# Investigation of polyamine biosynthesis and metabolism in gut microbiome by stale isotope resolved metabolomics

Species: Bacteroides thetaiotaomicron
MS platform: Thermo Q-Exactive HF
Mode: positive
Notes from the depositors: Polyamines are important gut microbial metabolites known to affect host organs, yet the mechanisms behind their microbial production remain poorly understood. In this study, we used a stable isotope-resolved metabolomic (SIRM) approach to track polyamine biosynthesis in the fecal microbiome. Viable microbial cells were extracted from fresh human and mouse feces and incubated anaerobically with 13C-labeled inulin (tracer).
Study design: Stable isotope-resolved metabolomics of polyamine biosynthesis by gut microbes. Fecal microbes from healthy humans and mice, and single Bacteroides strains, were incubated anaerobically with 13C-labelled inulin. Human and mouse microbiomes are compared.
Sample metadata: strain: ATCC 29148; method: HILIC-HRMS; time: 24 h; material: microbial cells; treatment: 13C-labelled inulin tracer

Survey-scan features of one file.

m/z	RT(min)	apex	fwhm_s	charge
304.8700	4.54	3.4e5	7	-
456.2168	4.55	3.0e5	11	-
102.1281	4.57	2.5e6	14	-
117.0548	4.57	3.6e5	12	-
279.1589	4.58	5.7e5	62	-
314.0915	4.58	3.5e5	16	-
209.1142	4.58	3.0e5	5	-
366.3728	4.60	2.7e5	37	-
228.1170	4.61	4.0e5	20	-
209.0939	4.61	3.0e5	9	-
154.0498	4.61	3.0e5	18	-
204.0978	4.62	2.9e5	18	-
158.0923	4.63	6.0e5	11	-
291.1548	4.63	4.2e5	22	-
397.1713	4.64	3.5e5	22	-
324.1288	4.65	8.3e5	11	1
391.1278	4.65	6.8e5	28	-
210.1004	4.66	8.1e5	12	-
383.3992	4.66	3.6e5	24	-
232.1179	4.66	2.6e5	31	-
318.1657	4.67	6.9e5	32	-
137.0588	4.68	3.5e5	10	-
132.1079	4.68	2.6e5	5	-
102.1281	4.69	2.7e6	7	-
231.1168	4.69	1.6e6	38	-
336.3257	4.69	6.4e5	40	-
473.3958	4.69	4.5e5	9	-
126.0663	4.69	4.0e5	12	-
110.0717	4.69	2.7e5	11	-
258.1090	4.70	2.8e6	40	1
355.3679	4.70	6.6e5	45	-
114.0614	4.71	7.6e5	6	-
205.0816	4.72	2.9e5	4	-
322.1619	4.73	1.1e6	15	-
358.1606	4.73	2.9e5	20	-
249.1205	4.73	2.7e5	11	-
310.3101	4.74	4.0e5	38	-
113.9815	4.77	3.3e5	8	-
102.1281	4.78	2.6e6	5	-
159.0763	4.78	8.5e5	31	-
107.0706	4.78	3.2e5	59	-
216.1229	4.78	2.6e5	26	-
304.8736	4.79	5.0e5	5	-
228.1283	4.80	2.4e6	10	1
132.1073	4.80	3.6e5	5	-
217.0818	4.81	2.7e6	37	-
371.1671	4.81	3.7e5	10	-
324.0588	4.82	4.9e5	15	-
343.1721	4.82	2.8e5	15	-
77.0394	4.83	2.9e5	8	-
298.1142	4.85	5.7e5	15	-
114.1500	4.85	3.7e5	10	-
218.0851	4.85	3.3e5	17	-
102.1281	4.86	2.4e6	38	-
115.0634	4.86	1.8e6	15	-
114.0711	4.86	1.1e6	12	-
114.0626	4.86	1.1e6	3	-
165.9380	4.86	7.1e5	7	-
113.9823	4.86	5.9e5	5	-
166.2358	4.86	4.3e5	7	-
114.0739	4.86	4.1e5	6	-
391.2838	4.86	3.3e5	12	-
113.7144	4.86	2.7e5	10	-
114.0618	4.87	9.4e5	10	-
228.1221	4.87	5.7e5	8	-
113.9963	4.87	5.4e5	8	-
132.0959	4.87	3.3e5	15	-
263.8932	4.87	3.1e5	14	-
114.0724	4.88	4.0e5	15	-
304.8701	4.91	5.7e5	5	-
164.1362	4.91	3.2e5	28	-
168.0933	4.92	1.3e6	18	-
423.1868	4.92	8.4e5	29	1
330.1767	4.92	6.5e5	13	-
166.2335	4.92	6.2e5	3	-
279.1311	4.92	4.0e5	11	-
376.1599	4.92	3.3e5	6	-
230.1196	4.92	2.8e5	16	-
610.1836	4.92	2.6e5	16	-
382.1604	4.93	1.8e6	24	-
505.4268	4.93	3.3e5	13	-
261.0868	4.93	2.9e5	12	-
77.0395	4.94	3.6e5	6	-
165.4682	4.94	5.4e5	11	-
504.4236	4.95	1.8e6	26	-
166.0926	4.95	1.8e6	11	-
166.0727	4.95	1.6e6	15	-
218.1214	4.95	7.6e5	27	-
137.1072	4.95	3.2e5	24	-
166.1071	4.95	2.6e5	6	-
485.2349	4.96	1.6e6	32	-
556.2722	4.96	2.5e5	10	-
165.8479	4.98	3.6e5	23	-
166.7075	4.99	5.1e5	17	-
184.1179	5.00	8.5e5	17	-
107.0494	5.00	7.9e5	22	-
118.0653	5.00	7.4e5	24	-
298.1857	5.00	6.5e5	19	-
383.1642	5.00	3.8e5	24	-
472.1113	5.00	3.0e5	20	-
